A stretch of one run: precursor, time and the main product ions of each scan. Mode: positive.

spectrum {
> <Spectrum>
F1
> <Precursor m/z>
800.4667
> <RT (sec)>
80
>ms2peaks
142.0624 <100>
418.1738 <82>
800.4650 <64>
782.4551 <61>
199.1263 <42>
783.4576 <33>
531.2619 <33>
383.2833 <29>
333.1167 <24>
114.0643 <22>
156.0257 <18>
419.1767 <17>
697.4004 <13>
168.0815 <13>
}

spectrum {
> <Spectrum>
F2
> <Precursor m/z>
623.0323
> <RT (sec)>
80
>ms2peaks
623.0317 <100>
540.0043 <85>
477.9858 <32>
558.0155 <25>
475.9895 <18>
393.9644 <17>
455.9831 <15>
415.9671 <12>
413.9709 <11>
541.0055 <9>
331.9447 <9>
351.9519 <7>
621.2786 <6>
289.9304 <5>
}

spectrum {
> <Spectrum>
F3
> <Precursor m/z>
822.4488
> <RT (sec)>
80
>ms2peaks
822.4480 <100>
668.3097 <11>
553.2431 <6>
669.3111 <4>
820.4815 <4>
554.2479 <2>
760.4615 <2>
700.4479 <2>
440.1552 <1>
458.1655 <1>
381.2580 <1>
670.3135 <1>
510.2979 <1>
761.4620 <1>
}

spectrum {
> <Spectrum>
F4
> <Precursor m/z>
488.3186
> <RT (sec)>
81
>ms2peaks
114.1003 <100>
488.3180 <33>
160.1115 <12>
115.1037 <8>
72.0468 <2>
161.1144 <1>
}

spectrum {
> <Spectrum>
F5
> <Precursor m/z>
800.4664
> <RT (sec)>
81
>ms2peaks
142.0623 <100>
418.1733 <80>
782.4546 <67>
800.4655 <65>
199.1253 <38>
783.4572 <33>
383.2828 <33>
531.2615 <30>
333.1178 <26>
156.0256 <25>
114.0640 <24>
419.1772 <22>
697.4017 <16>
784.4602 <13>
}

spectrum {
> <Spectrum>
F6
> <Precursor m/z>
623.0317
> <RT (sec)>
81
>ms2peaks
623.0313 <100>
540.0039 <86>
477.9854 <31>
558.0150 <28>
393.9649 <20>
475.9897 <17>
455.9832 <17>
413.9702 <12>
415.9665 <11>
541.0060 <10>
331.9442 <10>
351.9506 <7>
621.2792 <5>
289.9322 <5>
}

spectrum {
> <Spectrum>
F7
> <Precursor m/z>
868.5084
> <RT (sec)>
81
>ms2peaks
868.5076 <100>
836.4819 <10>
837.4830 <4>
721.4149 <3>
753.4409 <2>
866.4904 <2>
754.4514 <1>
838.4861 <1>
722.4228 <1>
572.3291 <1>
540.3015 <1>
510.2977 <1>
}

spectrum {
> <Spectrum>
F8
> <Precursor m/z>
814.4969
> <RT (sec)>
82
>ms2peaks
814.4974 <100>
156.0796 <82>
243.1552 <51>
441.2699 <47>
128.0811 <30>
469.2648 <27>
213.1425 <24>
572.3301 <23>
100.0830 <23>
182.0980 <19>
796.4794 <19>
711.4319 <16>
687.3977 <15>
442.2735 <15>
}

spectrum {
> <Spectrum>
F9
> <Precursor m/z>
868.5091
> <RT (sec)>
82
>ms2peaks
868.5075 <100>
836.4807 <9>
837.4825 <5>
721.4192 <3>
753.4487 <2>
866.4872 <1>
838.4885 <1>
754.4451 <1>
722.4199 <1>
572.3336 <1>
540.3049 <1>
612.3193 <1>
}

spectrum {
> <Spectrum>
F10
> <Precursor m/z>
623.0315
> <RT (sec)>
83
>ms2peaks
623.0317 <100>
540.0042 <89>
477.9854 <34>
558.0149 <31>
393.9636 <21>
475.9899 <20>
455.9837 <19>
415.9667 <13>
413.9707 <13>
331.9440 <10>
541.0053 <9>
351.9527 <9>
457.9780 <6>
289.9311 <6>
}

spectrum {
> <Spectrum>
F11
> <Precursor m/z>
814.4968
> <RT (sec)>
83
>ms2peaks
814.4957 <100>
156.0797 <84>
243.1554 <52>
441.2706 <50>
213.1425 <30>
469.2654 <27>
572.3307 <23>
128.0814 <23>
100.0827 <21>
182.0978 <18>
796.4805 <17>
711.4319 <16>
687.3994 <16>
442.2737 <15>
}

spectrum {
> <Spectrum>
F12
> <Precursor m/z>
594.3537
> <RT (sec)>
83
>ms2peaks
114.1003 <100>
128.1179 <36>
158.0953 <26>
325.1356 <23>
131.0244 <19>
306.1367 <15>
168.0808 <15>
307.1257 <14>
594.3519 <12>
115.1032 <8>
210.1315 <8>
140.0829 <7>
592.3732 <5>
326.1398 <5>
}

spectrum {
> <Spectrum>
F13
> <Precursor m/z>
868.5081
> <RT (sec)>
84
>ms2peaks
868.5073 <100>
836.4807 <10>
837.4846 <5>
721.4191 <3>
753.4408 <3>
838.4851 <2>
866.4875 <1>
722.4263 <1>
754.4508 <1>
572.3279 <1>
540.3042 <1>
739.4281 <1>
}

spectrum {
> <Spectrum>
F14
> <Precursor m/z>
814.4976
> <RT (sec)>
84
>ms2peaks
814.4968 <100>
156.0795 <77>
243.1548 <48>
441.2690 <41>
469.2655 <26>
213.1422 <25>
128.0814 <23>
100.0829 <21>
572.3303 <21>
796.4798 <20>
182.0985 <17>
711.4344 <15>
687.3963 <14>
418.1750 <14>
}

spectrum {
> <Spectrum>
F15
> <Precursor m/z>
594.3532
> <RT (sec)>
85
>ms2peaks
114.1004 <100>
325.1359 <46>
128.1182 <30>
158.0954 <28>
307.1246 <27>
306.1369 <15>
131.0238 <13>
168.0822 <11>
594.3536 <10>
115.1029 <8>
326.1404 <8>
210.1319 <7>
140.0834 <6>
592.3723 <4>
}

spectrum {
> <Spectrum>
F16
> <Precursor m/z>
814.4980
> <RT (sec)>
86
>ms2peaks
814.4990 <100>
156.0798 <75>
441.2703 <54>
243.1555 <51>
128.0816 <29>
213.1428 <28>
469.2663 <28>
182.0981 <23>
572.3314 <23>
100.0826 <23>
796.4808 <17>
687.3973 <16>
442.2744 <15>
711.4352 <15>
}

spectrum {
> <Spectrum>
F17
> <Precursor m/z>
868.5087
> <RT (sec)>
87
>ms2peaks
868.5090 <100>
836.4821 <10>
837.4850 <4>
753.4435 <3>
721.4184 <3>
866.4955 <2>
722.4188 <1>
540.3004 <1>
572.3337 <1>
838.4877 <1>
754.4515 <1>
325.1374 <1>
510.2962 <1>
321.2050 <1>
}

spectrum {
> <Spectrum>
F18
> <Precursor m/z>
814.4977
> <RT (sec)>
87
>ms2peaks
814.4972 <100>
156.0794 <74>
243.1559 <50>
441.2708 <48>
469.2649 <28>
213.1426 <24>
572.3312 <23>
182.0981 <23>
128.0820 <22>
100.0827 <18>
796.4824 <16>
418.1732 <16>
729.4445 <16>
711.4335 <16>
}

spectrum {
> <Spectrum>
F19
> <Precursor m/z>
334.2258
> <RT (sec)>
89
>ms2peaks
206.0973 <100>
246.1304 <50>
105.0411 <16>
207.0997 <14>
95.0559 <12>
334.2219 <12>
157.0782 <11>
145.0788 <11>
161.1134 <9>
121.0753 <8>
109.0728 <8>
129.0459 <8>
181.0816 <8>
199.0943 <8>
}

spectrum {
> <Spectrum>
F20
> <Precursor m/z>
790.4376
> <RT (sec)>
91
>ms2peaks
586.2976 <100>
790.4357 <34>
587.3015 <32>
526.2750 <10>
588.3038 <6>
772.4254 <5>
441.2220 <5>
712.4083 <5>
501.2457 <3>
466.2539 <3>
381.1974 <3>
567.3314 <3>
222.1317 <3>
730.4194 <3>
}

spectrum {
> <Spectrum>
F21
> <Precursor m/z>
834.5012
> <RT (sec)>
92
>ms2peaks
834.4987 <100>
774.4784 <52>
714.4590 <37>
775.4822 <22>
715.4633 <18>
654.4315 <12>
629.4027 <10>
831.4837 <10>
832.4931 <9>
156.0794 <8>
655.4402 <7>
569.3813 <7>
776.4842 <7>
721.4164 <4>
}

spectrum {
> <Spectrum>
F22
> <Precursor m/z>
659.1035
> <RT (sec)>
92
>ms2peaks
623.1257 <100>
625.1243 <47>
424.0901 <43>
624.1273 <31>
659.1025 <29>
426.0876 <14>
222.0027 <12>
425.0948 <10>
626.1234 <10>
380.0989 <7>
579.1404 <4>
657.3400 <3>
553.0811 <3>
427.0886 <3>
}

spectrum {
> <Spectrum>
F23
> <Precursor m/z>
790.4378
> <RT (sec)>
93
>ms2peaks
586.2975 <100>
790.4346 <33>
587.3031 <28>
526.2740 <11>
588.3015 <7>
772.4236 <4>
527.2825 <4>
501.2411 <3>
466.2527 <3>
730.4118 <3>
567.3309 <3>
652.3822 <3>
441.2173 <3>
351.2366 <3>
}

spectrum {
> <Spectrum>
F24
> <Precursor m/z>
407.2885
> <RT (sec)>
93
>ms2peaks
135.0921 <100>
107.0566 <20>
136.0952 <14>
309.2115 <12>
105.0423 <8>
93.0401 <8>
325.1360 <7>
185.1122 <6>
155.0625 <4>
307.1240 <4>
117.0443 <4>
100.0829 <4>
171.0965 <3>
121.0371 <3>
}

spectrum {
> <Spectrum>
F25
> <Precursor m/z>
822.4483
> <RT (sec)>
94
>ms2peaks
822.4485 <100>
567.2602 <7>
668.3098 <5>
510.2997 <3>
682.3246 <3>
553.2440 <3>
458.1653 <3>
820.4905 <3>
513.3026 <3>
669.3139 <2>
670.3242 <2>
570.2988 <2>
568.2589 <1>
683.3326 <1>
}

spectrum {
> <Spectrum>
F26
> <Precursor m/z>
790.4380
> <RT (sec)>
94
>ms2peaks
586.2982 <100>
587.3008 <34>
790.4393 <33>
526.2753 <15>
588.3017 <6>
772.4242 <6>
712.4045 <4>
527.2819 <4>
501.2430 <4>
627.3427 <3>
441.2194 <3>
351.2392 <3>
730.4214 <3>
381.1948 <3>
}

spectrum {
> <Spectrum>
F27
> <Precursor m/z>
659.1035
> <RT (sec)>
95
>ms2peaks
623.1257 <100>
424.0907 <45>
625.1257 <42>
624.1285 <29>
659.1028 <28>
426.0890 <15>
425.0925 <9>
626.1288 <9>
222.0025 <8>
380.1039 <6>
579.1353 <5>
351.2419 <3>
657.3662 <3>
325.1530 <3>
}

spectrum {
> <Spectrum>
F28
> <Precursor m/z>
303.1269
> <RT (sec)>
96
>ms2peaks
105.0049 <100>
225.0747 <47>
105.0412 <47>
147.0208 <28>
303.1263 <15>
106.0082 <9>
226.0800 <7>
77.0056 <5>
199.0573 <5>
106.0456 <5>
103.0254 <4>
148.0250 <4>
213.1116 <3>
95.0196 <3>
}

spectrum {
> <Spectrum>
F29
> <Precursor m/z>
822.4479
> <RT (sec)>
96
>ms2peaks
822.4478 <100>
682.3265 <7>
567.2597 <7>
668.3117 <5>
513.2983 <4>
553.2435 <4>
510.2986 <2>
458.1660 <2>
820.4825 <2>
669.3137 <2>
568.2681 <2>
683.3257 <1>
347.2095 <1>
381.2541 <1>
}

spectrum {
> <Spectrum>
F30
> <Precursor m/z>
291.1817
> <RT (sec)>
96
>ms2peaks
291.1773 <100>
95.0201 <60>
105.0407 <51>
121.0748 <43>
91.0233 <39>
109.0733 <38>
165.1047 <38>
147.0927 <35>
121.0364 <35>
131.0595 <35>
185.1118 <35>
159.0949 <34>
171.0980 <32>
119.0583 <30>
}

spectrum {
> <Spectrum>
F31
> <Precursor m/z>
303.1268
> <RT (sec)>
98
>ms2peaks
105.0047 <100>
105.0417 <53>
225.0742 <39>
147.0201 <31>
303.1278 <12>
106.0086 <7>
226.0800 <7>
199.0558 <5>
77.0052 <5>
133.0746 <4>
148.0234 <4>
93.0389 <4>
213.1112 <4>
147.0929 <4>
}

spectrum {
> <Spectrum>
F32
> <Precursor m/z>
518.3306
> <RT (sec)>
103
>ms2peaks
176.1079 <100>
518.3299 <58>
114.1005 <34>
177.1112 <10>
115.1035 <3>
97.0350 <2>
102.0257 <2>
158.0963 <1>
341.2592 <1>
}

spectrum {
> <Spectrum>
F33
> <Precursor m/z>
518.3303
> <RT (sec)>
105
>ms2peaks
176.1078 <100>
518.3298 <53>
114.1004 <35>
177.1113 <9>
115.1037 <3>
97.0349 <2>
158.0956 <2>
102.0262 <1>
}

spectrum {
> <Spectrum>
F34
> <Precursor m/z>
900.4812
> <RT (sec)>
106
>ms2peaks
900.4809 <100>
343.1702 <23>
325.1586 <17>
275.1039 <16>
257.0933 <10>
247.0707 <8>
307.1481 <6>
229.0585 <5>
239.0800 <5>
344.1740 <5>
331.1759 <4>
467.2832 <4>
326.1643 <3>
810.5524 <3>
}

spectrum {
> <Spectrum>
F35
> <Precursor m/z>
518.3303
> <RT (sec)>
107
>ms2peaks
176.1078 <100>
518.3298 <54>
114.1003 <34>
177.1111 <10>
115.1036 <3>
97.0352 <2>
158.0948 <2>
102.0262 <2>
178.1132 <1>
115.0480 <1>
}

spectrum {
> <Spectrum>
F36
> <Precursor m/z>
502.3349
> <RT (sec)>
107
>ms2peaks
114.1004 <100>
502.3344 <41>
160.1111 <15>
115.1038 <9>
161.1151 <2>
72.0474 <2>
219.1571 <1>
}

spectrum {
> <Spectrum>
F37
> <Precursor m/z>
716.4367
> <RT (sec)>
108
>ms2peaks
480.3055 <100>
596.3918 <85>
716.4357 <72>
656.4160 <37>
597.3945 <33>
481.3096 <30>
540.3270 <24>
395.2482 <24>
511.3368 <24>
657.4166 <18>
291.1813 <15>
445.1568 <12>
541.3303 <9>
512.3398 <9>
}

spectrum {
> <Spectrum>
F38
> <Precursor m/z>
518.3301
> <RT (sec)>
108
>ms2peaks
176.1078 <100>
518.3298 <62>
114.1004 <35>
177.1111 <11>
115.1038 <3>
97.0348 <2>
158.0955 <2>
102.0255 <1>
341.2599 <1>
}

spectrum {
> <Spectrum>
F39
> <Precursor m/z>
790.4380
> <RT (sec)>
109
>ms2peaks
586.2974 <100>
790.4375 <33>
587.3005 <32>
526.2751 <11>
588.3033 <7>
772.4282 <5>
501.2438 <5>
441.2220 <4>
524.3167 <4>
466.2526 <4>
527.2794 <3>
567.3299 <3>
507.3057 <3>
712.4044 <3>
}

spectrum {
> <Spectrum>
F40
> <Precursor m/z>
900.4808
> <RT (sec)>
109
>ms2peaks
900.4805 <100>
343.1698 <14>
325.1583 <14>
247.0709 <8>
229.0588 <8>
307.1487 <4>
275.1041 <4>
467.2832 <3>
326.1642 <3>
678.4133 <3>
211.0470 <3>
331.1761 <3>
810.5496 <3>
580.3324 <2>
}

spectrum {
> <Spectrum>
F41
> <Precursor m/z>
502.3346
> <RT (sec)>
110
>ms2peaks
114.1004 <100>
502.3344 <34>
160.1112 <15>
115.1035 <8>
72.0470 <2>
161.1149 <1>
}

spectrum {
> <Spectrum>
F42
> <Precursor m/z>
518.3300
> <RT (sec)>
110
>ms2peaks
176.1080 <100>
518.3298 <60>
114.1004 <33>
177.1110 <10>
115.1036 <3>
97.0349 <2>
102.0264 <1>
178.1134 <1>
158.0961 <1>
}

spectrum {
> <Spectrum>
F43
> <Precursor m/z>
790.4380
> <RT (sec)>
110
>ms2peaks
586.2980 <100>
587.3013 <37>
790.4379 <35>
526.2754 <12>
588.3040 <7>
501.2425 <5>
466.2517 <5>
441.2202 <5>
772.4272 <4>
527.2773 <4>
524.3187 <4>
712.4025 <3>
567.3283 <3>
507.3054 <3>
}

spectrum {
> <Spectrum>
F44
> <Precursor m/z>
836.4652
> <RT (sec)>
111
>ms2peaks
836.4645 <100>
682.3276 <9>
567.2607 <6>
683.3300 <3>
568.2624 <2>
684.3307 <1>
386.1449 <1>
834.4570 <1>
569.2629 <1>
458.1695 <1>
}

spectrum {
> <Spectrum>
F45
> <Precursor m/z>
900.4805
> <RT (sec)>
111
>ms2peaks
900.4811 <100>
343.1708 <22>
325.1581 <21>
247.0708 <18>
229.0592 <13>
307.1478 <7>
211.0467 <6>
467.2830 <5>
344.1727 <4>
326.1611 <4>
331.1752 <3>
678.4068 <2>
248.0742 <2>
785.4203 <2>
}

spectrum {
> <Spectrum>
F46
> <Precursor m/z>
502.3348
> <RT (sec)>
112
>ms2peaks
114.1004 <100>
502.3342 <36>
160.1113 <15>
115.1039 <8>
72.0476 <1>
161.1150 <1>
}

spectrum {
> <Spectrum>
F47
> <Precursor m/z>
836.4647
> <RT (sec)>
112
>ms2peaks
836.4643 <100>
682.3261 <10>
567.2604 <6>
683.3303 <4>
568.2640 <2>
684.3283 <1>
386.1436 <1>
458.1672 <1>
569.2637 <1>
440.1565 <1>
}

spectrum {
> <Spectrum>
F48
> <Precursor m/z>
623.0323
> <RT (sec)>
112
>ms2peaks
623.0322 <100>
540.0043 <90>
477.9857 <34>
558.0152 <29>
393.9636 <21>
475.9898 <19>
455.9823 <17>
413.9706 <12>
415.9677 <10>
331.9445 <10>
541.0062 <10>
351.9523 <8>
457.9776 <6>
289.9311 <5>
}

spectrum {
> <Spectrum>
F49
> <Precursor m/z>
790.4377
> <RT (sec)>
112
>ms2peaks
586.2980 <100>
587.3019 <32>
790.4357 <32>
526.2758 <12>
588.3015 <9>
772.4285 <5>
501.2440 <5>
441.2215 <5>
524.3181 <4>
712.4073 <4>
466.2511 <4>
381.1987 <3>
527.2808 <3>
383.1980 <3>
}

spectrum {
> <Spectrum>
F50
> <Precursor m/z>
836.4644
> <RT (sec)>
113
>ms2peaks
836.4642 <100>
682.3264 <10>
567.2611 <6>
683.3294 <4>
568.2653 <2>
684.3303 <1>
386.1434 <1>
458.1691 <1>
569.2648 <1>
}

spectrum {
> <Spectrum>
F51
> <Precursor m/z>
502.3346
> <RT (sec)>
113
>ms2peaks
114.1003 <100>
502.3337 <36>
160.1113 <15>
115.1037 <9>
161.1149 <1>
72.0467 <1>
}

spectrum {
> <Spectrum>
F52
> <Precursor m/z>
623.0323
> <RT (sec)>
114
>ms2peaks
623.0319 <100>
540.0043 <78>
477.9849 <32>
558.0155 <25>
475.9897 <18>
393.9633 <17>
455.9841 <15>
331.9438 <10>
413.9713 <10>
415.9653 <9>
541.0070 <9>
351.9517 <6>
289.9315 <5>
457.9788 <4>
}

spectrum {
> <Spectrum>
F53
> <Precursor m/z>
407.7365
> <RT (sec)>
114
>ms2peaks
156.0254 <100>
100.0828 <99>
116.0436 <60>
137.1081 <29>
292.1610 <23>
182.0974 <23>
168.0272 <23>
397.3010 <22>
114.9943 <21>
121.0381 <20>
243.1555 <19>
333.1169 <18>
182.0432 <16>
208.0624 <14>
}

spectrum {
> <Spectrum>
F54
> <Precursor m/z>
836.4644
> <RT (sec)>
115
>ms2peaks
836.4641 <100>
682.3262 <10>
567.2604 <6>
683.3301 <4>
568.2634 <2>
684.3293 <1>
386.1442 <1>
458.1700 <1>
569.2613 <1>
}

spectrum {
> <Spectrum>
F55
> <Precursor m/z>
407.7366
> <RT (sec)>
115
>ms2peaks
100.0829 <100>
156.0254 <86>
116.0435 <62>
182.0980 <28>
292.1619 <25>
137.1080 <25>
121.0383 <22>
168.0268 <20>
397.2996 <19>
243.1556 <18>
114.9939 <18>
333.1170 <16>
182.0436 <16>
270.1942 <12>
}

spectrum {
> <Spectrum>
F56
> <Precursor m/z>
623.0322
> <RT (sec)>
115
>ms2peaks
623.0316 <100>
540.0045 <82>
477.9860 <29>
558.0157 <26>
475.9901 <17>
393.9648 <15>
455.9831 <14>
415.9661 <11>
413.9710 <11>
541.0056 <9>
331.9448 <9>
351.9503 <6>
289.9318 <5>
353.9476 <4>
}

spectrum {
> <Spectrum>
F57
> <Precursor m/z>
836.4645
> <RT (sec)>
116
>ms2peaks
836.4647 <100>
682.3267 <10>
567.2612 <7>
683.3293 <4>
568.2637 <2>
684.3293 <1>
386.1446 <1>
458.1687 <1>
569.2634 <1>
}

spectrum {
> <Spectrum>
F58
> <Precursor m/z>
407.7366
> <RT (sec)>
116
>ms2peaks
100.0829 <100>
156.0254 <92>
116.0436 <61>
292.1616 <26>
137.1082 <24>
121.0385 <24>
243.1554 <21>
397.2993 <21>
182.0981 <21>
168.0268 <18>
333.1164 <18>
114.9937 <17>
182.0442 <17>
270.1931 <14>
}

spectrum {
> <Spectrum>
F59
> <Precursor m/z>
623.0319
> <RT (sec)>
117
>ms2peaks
623.0322 <100>
540.0048 <79>
477.9859 <30>
558.0153 <25>
393.9639 <18>
475.9913 <17>
455.9825 <16>
415.9672 <10>
413.9707 <10>
541.0074 <9>
331.9442 <9>
351.9526 <6>
457.9797 <5>
289.9320 <4>
}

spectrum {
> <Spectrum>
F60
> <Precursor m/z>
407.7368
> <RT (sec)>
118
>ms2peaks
100.0828 <100>
156.0254 <83>
116.0434 <56>
292.1611 <29>
182.0981 <22>
137.1084 <22>
243.1556 <19>
121.0384 <19>
168.0264 <19>
397.2998 <17>
114.9936 <16>
182.0440 <14>
333.1182 <14>
270.1936 <12>
}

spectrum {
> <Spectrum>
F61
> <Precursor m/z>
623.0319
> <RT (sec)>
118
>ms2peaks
623.0321 <100>
540.0049 <81>
477.9861 <33>
558.0161 <26>
475.9897 <19>
393.9645 <18>
455.9841 <16>
415.9668 <12>
413.9713 <11>
331.9445 <10>
541.0075 <9>
351.9520 <8>
457.9799 <5>
289.9319 <5>
}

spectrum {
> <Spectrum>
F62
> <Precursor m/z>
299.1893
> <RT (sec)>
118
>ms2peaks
145.0773 <100>
299.1894 <41>
146.0811 <13>
169.0804 <11>
131.0600 <9>
284.1654 <9>
197.1134 <8>
147.0924 <5>
143.0614 <5>
105.0416 <5>
130.0517 <4>
211.1298 <4>
253.1803 <3>
121.0752 <3>
}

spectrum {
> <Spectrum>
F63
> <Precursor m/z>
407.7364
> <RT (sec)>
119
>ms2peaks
100.0827 <100>
156.0251 <86>
116.0433 <59>
292.1611 <26>
121.0382 <23>
182.0975 <21>
137.1083 <21>
168.0270 <20>
114.9939 <19>
397.2987 <18>
243.1554 <17>
182.0432 <14>
333.1170 <14>
270.1933 <13>
}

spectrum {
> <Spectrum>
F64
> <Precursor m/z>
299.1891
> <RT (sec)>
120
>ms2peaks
145.0775 <100>
299.1899 <37>
131.0595 <11>
146.0805 <9>
147.0936 <8>
197.1131 <7>
169.0791 <7>
284.1630 <7>
105.0410 <6>
282.2665 <5>
171.0943 <4>
143.0606 <4>
183.0975 <4>
185.1107 <4>
}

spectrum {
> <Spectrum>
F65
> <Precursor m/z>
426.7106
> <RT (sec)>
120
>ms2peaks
309.2110 <100>
182.0982 <47>
409.3044 <43>
185.1133 <26>
350.1423 <21>
310.2146 <20>
420.1197 <16>
137.1080 <15>
171.0962 <13>
301.1098 <13>
410.3088 <12>
345.1943 <11>
217.1419 <9>
391.2929 <9>
}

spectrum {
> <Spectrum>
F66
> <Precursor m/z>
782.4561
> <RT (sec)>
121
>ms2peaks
782.4560 <100>
142.0622 <70>
199.1262 <29>
114.0636 <19>
554.3041 <16>
469.2468 <13>
697.4040 <12>
292.1626 <11>
229.1390 <11>
168.0263 <8>
168.0802 <7>
584.3166 <7>
698.4009 <6>
156.0791 <6>
}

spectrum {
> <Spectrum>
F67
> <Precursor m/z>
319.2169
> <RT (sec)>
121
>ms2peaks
255.1967 <100>
273.2087 <79>
319.2154 <60>
165.1059 <60>
119.0586 <49>
147.0938 <46>
171.0957 <42>
199.1293 <36>
167.1217 <36>
109.0734 <34>
95.0547 <31>
131.0594 <28>
105.0410 <25>
161.1106 <24>
}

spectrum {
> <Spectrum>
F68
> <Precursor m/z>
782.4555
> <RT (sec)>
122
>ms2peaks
782.4547 <100>
142.0624 <83>
199.1261 <24>
554.3036 <16>
114.0640 <16>
697.4011 <14>
469.2476 <14>
292.1617 <14>
156.0794 <11>
168.0815 <9>
229.1399 <8>
584.3151 <8>
667.3904 <8>
555.3055 <7>
}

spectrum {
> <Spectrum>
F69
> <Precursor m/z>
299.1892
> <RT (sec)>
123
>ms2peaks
145.0776 <100>
299.1889 <35>
146.0811 <11>
169.0812 <10>
282.2669 <10>
197.1145 <9>
284.1650 <9>
131.0602 <7>
171.0964 <5>
211.1293 <4>
119.0591 <4>
121.0747 <4>
147.0939 <4>
198.1157 <4>
}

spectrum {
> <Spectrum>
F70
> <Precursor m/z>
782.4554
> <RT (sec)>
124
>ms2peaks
782.4553 <100>
142.0624 <85>
199.1259 <27>
114.0644 <22>
554.3013 <20>
697.4006 <15>
469.2478 <13>
292.1611 <12>
156.0801 <12>
229.1394 <11>
168.0266 <10>
388.1622 <10>
766.4589 <9>
667.3923 <9>
}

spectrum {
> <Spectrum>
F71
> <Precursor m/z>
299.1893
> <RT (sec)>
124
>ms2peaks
145.0773 <100>
299.1888 <33>
146.0808 <12>
131.0603 <12>
169.0821 <8>
282.2669 <7>
147.0941 <7>
171.0959 <7>
197.1137 <6>
284.1652 <6>
130.0505 <6>
121.0742 <5>
159.0941 <5>
157.0787 <5>
}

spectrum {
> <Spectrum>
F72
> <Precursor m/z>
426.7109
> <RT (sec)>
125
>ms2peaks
309.2101 <100>
409.3040 <54>
182.0970 <44>
261.0771 <40>
185.1137 <39>
345.1957 <36>
310.2145 <28>
233.0799 <23>
391.2912 <22>
420.1210 <21>
137.1080 <21>
410.3065 <19>
171.0966 <18>
350.1431 <17>
}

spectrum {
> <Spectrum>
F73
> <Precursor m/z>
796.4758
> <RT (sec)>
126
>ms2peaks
796.4692 <100>
156.0796 <92>
213.1428 <28>
128.0816 <22>
711.4178 <19>
222.1304 <18>
243.1549 <17>
182.0978 <16>
794.4554 <16>
434.2996 <14>
554.3076 <14>
469.2530 <13>
157.0827 <11>
584.3144 <10>
}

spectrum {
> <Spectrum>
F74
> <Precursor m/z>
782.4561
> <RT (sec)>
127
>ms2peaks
782.4543 <100>
142.0622 <88>
199.1256 <27>
114.0637 <23>
554.3027 <23>
156.0798 <18>
697.4017 <16>
292.1618 <16>
388.1609 <12>
469.2492 <12>
168.0264 <11>
168.0810 <11>
229.1398 <11>
766.4600 <10>
}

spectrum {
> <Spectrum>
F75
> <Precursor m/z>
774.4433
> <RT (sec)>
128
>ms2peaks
774.4428 <100>
714.4222 <70>
654.3979 <69>
594.3753 <36>
715.4238 <27>
655.4011 <24>
509.3198 <20>
569.3437 <15>
595.3804 <12>
772.4274 <8>
629.3677 <8>
656.4070 <8>
445.1547 <7>
716.4263 <7>
}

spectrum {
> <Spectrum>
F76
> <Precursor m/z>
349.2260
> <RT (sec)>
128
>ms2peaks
349.2264 <100>
107.0570 <16>
119.0581 <15>
79.0229 <15>
182.0425 <12>
143.0599 <11>
117.0439 <10>
315.1823 <10>
347.2087 <10>
167.9748 <9>
129.0470 <9>
133.0789 <9>
181.0820 <8>
235.0847 <8>
}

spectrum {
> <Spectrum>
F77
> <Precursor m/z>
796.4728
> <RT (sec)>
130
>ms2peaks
156.0794 <100>
796.4717 <95>
213.1421 <29>
128.0815 <29>
554.3018 <26>
182.0984 <21>
222.1320 <21>
434.2978 <17>
469.2500 <17>
547.3831 <16>
711.4251 <15>
713.4069 <15>
157.0829 <14>
243.1570 <14>
}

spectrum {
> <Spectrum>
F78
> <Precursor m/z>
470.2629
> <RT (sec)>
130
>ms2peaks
137.0722 <100>
119.0591 <29>
159.0937 <27>
136.0878 <24>
147.0938 <23>
237.1241 <21>
201.1478 <21>
109.0734 <20>
93.0405 <19>
154.0993 <18>
133.0749 <16>
105.0401 <15>
107.0588 <15>
467.2819 <14>
}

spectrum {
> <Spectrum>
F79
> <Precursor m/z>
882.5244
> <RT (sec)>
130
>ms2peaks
882.5233 <100>
335.2221 <9>
222.1328 <7>
767.4603 <5>
586.3472 <2>
336.2285 <2>
768.4669 <2>
821.4683 <1>
447.1564 <1>
820.4955 <1>
879.4856 <1>
880.5104 <1>
769.3889 <1>
223.1366 <1>
}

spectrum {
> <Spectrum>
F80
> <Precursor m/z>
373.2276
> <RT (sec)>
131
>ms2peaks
373.2265 <100>
341.1981 <19>
371.2161 <6>
359.2111 <6>
145.0785 <6>
117.0443 <5>
181.1132 <5>
72.9960 <5>
143.0614 <5>
135.0898 <5>
115.0287 <5>
91.0247 <5>
129.0456 <5>
340.3180 <4>
}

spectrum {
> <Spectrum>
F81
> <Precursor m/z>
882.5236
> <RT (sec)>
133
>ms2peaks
882.5240 <100>
767.4597 <4>
335.2236 <3>
768.4596 <2>
586.3448 <2>
222.1304 <1>
790.2270 <1>
769.4595 <1>
581.2938 <1>
850.2537 <1>
336.2297 <1>
880.4558 <1>
343.1723 <1>
658.3710 <1>
}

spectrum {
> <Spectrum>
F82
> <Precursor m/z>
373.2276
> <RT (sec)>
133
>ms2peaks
373.2278 <100>
341.1974 <11>
105.0405 <8>
143.0606 <7>
167.0613 <7>
173.1111 <7>
115.0260 <6>
91.0224 <6>
213.1110 <6>
217.0848 <6>
145.0767 <5>
181.1122 <5>
333.1338 <5>
147.0568 <5>
}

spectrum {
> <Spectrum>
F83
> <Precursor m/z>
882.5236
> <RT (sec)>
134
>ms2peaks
882.5240 <100>
767.4602 <5>
790.2243 <2>
768.4620 <2>
586.3456 <2>
850.2437 <1>
335.2239 <1>
791.2282 <1>
222.1321 <1>
769.4644 <1>
696.3602 <1>
587.3483 <1>
658.3682 <1>
337.1418 <1>
}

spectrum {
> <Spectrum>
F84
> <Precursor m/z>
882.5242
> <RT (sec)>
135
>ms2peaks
882.5236 <100>
767.4593 <6>
768.4598 <3>
586.3472 <3>
790.2247 <3>
850.2432 <2>
769.4662 <1>
791.2276 <1>
851.2455 <1>
587.3467 <1>
826.1956 <1>
658.3694 <1>
696.3602 <1>
640.3563 <1>
}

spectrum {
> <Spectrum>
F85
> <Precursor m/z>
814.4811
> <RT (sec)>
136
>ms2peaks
156.0794 <100>
418.1738 <52>
814.4802 <42>
213.1426 <39>
812.4652 <37>
796.4723 <36>
128.0814 <32>
290.1457 <27>
243.1551 <21>
797.4739 <19>
397.2992 <18>
182.0974 <17>
545.2764 <14>
333.1179 <13>
}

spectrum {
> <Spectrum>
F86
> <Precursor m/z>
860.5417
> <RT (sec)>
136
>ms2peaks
156.0798 <100>
828.5158 <86>
829.5175 <46>
213.1428 <33>
128.0807 <31>
796.4894 <29>
182.0973 <20>
797.4920 <19>
243.1560 <18>
373.1698 <16>
830.5215 <13>
860.5415 <13>
469.2635 <12>
554.3198 <11>
}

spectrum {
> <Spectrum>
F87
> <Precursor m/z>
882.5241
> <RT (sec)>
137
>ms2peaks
882.5228 <100>
767.4589 <6>
790.2244 <5>
850.2445 <4>
768.4639 <3>
586.3468 <2>
826.1951 <2>
791.2275 <1>
792.2245 <1>
851.2451 <1>
852.2443 <1>
696.3612 <1>
587.3483 <1>
769.4604 <1>
}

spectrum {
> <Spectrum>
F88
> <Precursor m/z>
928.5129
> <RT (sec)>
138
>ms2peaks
928.5124 <100>
926.5316 <4>
467.2844 <3>
678.4127 <2>
820.4920 <2>
473.2968 <2>
821.4874 <2>
870.4749 <1>
468.2860 <1>
814.4481 <1>
341.1404 <1>
580.3323 <1>
813.4453 <1>
679.4315 <1>
}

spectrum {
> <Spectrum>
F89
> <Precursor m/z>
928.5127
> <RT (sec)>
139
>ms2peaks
928.5117 <100>
467.2836 <4>
926.5343 <3>
820.4905 <3>
678.4138 <2>
813.4444 <2>
580.3311 <2>
821.4871 <2>
473.2975 <1>
679.4411 <1>
468.2882 <1>
581.2894 <1>
886.4677 <1>
870.4653 <1>
}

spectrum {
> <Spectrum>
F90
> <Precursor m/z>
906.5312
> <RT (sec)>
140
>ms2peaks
156.0796 <100>
906.5295 <79>
213.1423 <29>
128.0815 <25>
243.1558 <25>
846.4712 <24>
182.0975 <19>
847.4740 <11>
468.2138 <10>
604.3041 <10>
157.0831 <10>
779.4282 <9>
100.0831 <9>
821.4778 <9>
}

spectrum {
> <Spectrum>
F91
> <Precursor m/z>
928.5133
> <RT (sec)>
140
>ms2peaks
928.5124 <100>
467.2842 <4>
820.4881 <2>
678.4110 <2>
926.5258 <2>
813.4492 <2>
473.2962 <1>
580.3356 <1>
468.2866 <1>
886.4645 <1>
581.2945 <1>
312.1342 <1>
679.4316 <1>
581.3356 <1>
}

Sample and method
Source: Moorena bouillonii
Acquired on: impact HD
Material: cyanobacterial biomass
Shrimp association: nonshrimp
Setting: Guam
Latitude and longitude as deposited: 13.44 N, 144.64 E
Extract: dichloromethane-methanol (2:1)
Title: Moorena bouillonii extracts
Repository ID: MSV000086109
